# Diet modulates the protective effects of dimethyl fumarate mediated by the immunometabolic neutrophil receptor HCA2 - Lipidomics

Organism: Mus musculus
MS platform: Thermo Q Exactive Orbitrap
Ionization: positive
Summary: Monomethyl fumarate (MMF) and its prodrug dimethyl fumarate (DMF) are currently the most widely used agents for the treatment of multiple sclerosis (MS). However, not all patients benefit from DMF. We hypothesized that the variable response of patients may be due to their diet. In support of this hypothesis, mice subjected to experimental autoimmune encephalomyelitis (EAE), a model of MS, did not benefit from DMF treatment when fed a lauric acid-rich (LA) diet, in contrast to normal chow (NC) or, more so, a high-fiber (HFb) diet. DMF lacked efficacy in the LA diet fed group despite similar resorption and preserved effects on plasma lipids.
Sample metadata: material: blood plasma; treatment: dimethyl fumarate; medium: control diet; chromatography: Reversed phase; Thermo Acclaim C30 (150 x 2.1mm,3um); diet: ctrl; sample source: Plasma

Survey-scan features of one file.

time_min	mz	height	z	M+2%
16.67	937.7442	4.4e5	1	-
16.67	784.6204	4.2e5	1	-
16.67	911.7290	3.3e5	-	-
16.73	604.6016	4.5e6	1	10
16.73	1459.2851	2.2e6	1	-
16.73	622.6122	2.2e6	1	11
16.73	810.6372	1.8e6	1	-
16.73	818.6622	1.7e6	1	21
16.73	874.6653	1.2e6	1	-
16.73	586.5907	5.4e5	-	-
16.73	832.6182	4.3e5	1	-
16.73	1491.3123	4.1e5	-	-
16.73	840.6433	3.4e5	1	-
16.73	669.6174	3.1e5	-	-
16.73	880.6695	2.7e5	-	-
16.73	892.6739	2.5e5	-	-
16.73	772.6579	2.5e5	-	-
16.73	854.6019	2.5e5	-	-
16.73	1214.8180	2.2e5	1	-
16.73	1036.6265	2.0e5	-	-
16.76	1652.3713	5.5e6	1	56
16.76	973.6556	3.6e6	1	18
16.76	1041.6431	2.6e6	1	17
16.76	1109.6304	1.7e6	1	22
16.76	844.6773	1.6e6	1	-
16.76	1630.3904	1.5e6	1	64
16.76	838.1818	1.2e6	1	-
16.76	919.6885	1.2e6	1	-
16.76	1245.0254	1.1e6	2	-
16.76	853.6528	1.1e6	1	28
16.76	895.6387	1.0e6	1	46
16.76	1024.7711	9.3e5	1	-
16.76	922.6578	9.3e5	1	23
16.76	1279.0195	9.1e5	2	-
16.76	778.6063	8.1e5	-	-
16.76	1177.6182	7.8e5	1	35
16.76	987.6725	7.0e5	1	14
16.76	877.7265	6.9e5	1	28
16.76	1314.0157	6.6e5	-	-
16.76	963.6264	6.5e5	1	46
16.76	1055.6595	5.6e5	1	-
16.76	1123.6485	5.5e5	1	-
16.76	872.1753	5.0e5	-	-
16.76	906.1706	5.0e5	-	-
16.76	1733.4150	5.0e5	-	-
16.76	912.7664	4.9e5	1	-
16.76	797.6900	4.7e5	1	-
16.76	1313.0147	4.5e5	-	-
16.76	1245.6045	4.3e5	1	50
16.76	1191.6351	4.2e5	1	-
16.76	1347.0088	4.0e5	-	-
16.76	624.5911	3.9e5	-	-
16.76	866.6594	3.9e5	1	-
16.76	974.1564	3.6e5	-	-
16.76	874.7469	3.0e5	-	-
16.76	1007.6454	2.7e5	2	-
16.76	1380.9983	2.6e5	2	-
16.76	1076.1360	2.1e5	-	-
16.76	988.8159	2.1e5	-	-
16.76	934.6481	1.9e5	-	-
16.76	1219.6036	1.9e5	1	-
16.81	629.5468	1.6e6	1	-
16.81	1099.6009	4.1e5	1	42
16.81	1031.6128	4.0e5	1	49
16.81	990.6454	3.9e5	1	-
16.81	1058.6304	3.4e5	1	-
16.81	1167.5904	3.2e5	1	36
16.81	939.6602	2.9e5	2	-
16.81	589.5535	2.9e5	-	-
16.81	1126.6190	2.4e5	-	-
16.81	1259.6206	2.3e5	1	-
16.81	1173.8434	2.2e5	1	-
16.81	1195.6101	1.9e5	-	-
16.81	935.6478	1.9e5	-	-
16.85	828.6825	3.6e6	1	17
16.85	998.7557	8.7e5	1	-
16.85	773.6579	2.0e5	-	-
16.89	917.7190	1.8e6	1	-
16.89	1649.3708	1.5e6	1	58
16.89	846.6831	2.6e5	-	-
16.92	794.6870	7.1e6	1	15
16.92	812.6985	6.1e6	1	-
16.92	632.6337	3.5e6	1	10
16.92	786.6376	1.0e6	1	-
16.92	902.6647	4.9e5	-	-
16.92	614.6233	4.8e5	1	-
16.92	1646.3674	3.8e5	-	-
16.92	891.7050	3.4e5	1	-
16.92	1038.6416	2.7e5	1	-
16.92	645.6193	2.4e5	1	-
16.92	808.6209	2.1e5	1	-
16.94	753.5796	4.8e5	1	14
16.94	865.6879	2.1e5	1	-
16.97	920.3120	3.3e6	1	78
16.97	630.6190	6.2e5	1	-
17.00	670.6116	1.4e6	1	-
17.00	672.6271	1.1e6	1	10
17.00	650.6452	7.5e5	1	-
17.00	648.6299	3.2e5	1	-
17.02	894.6962	3.3e6	1	23
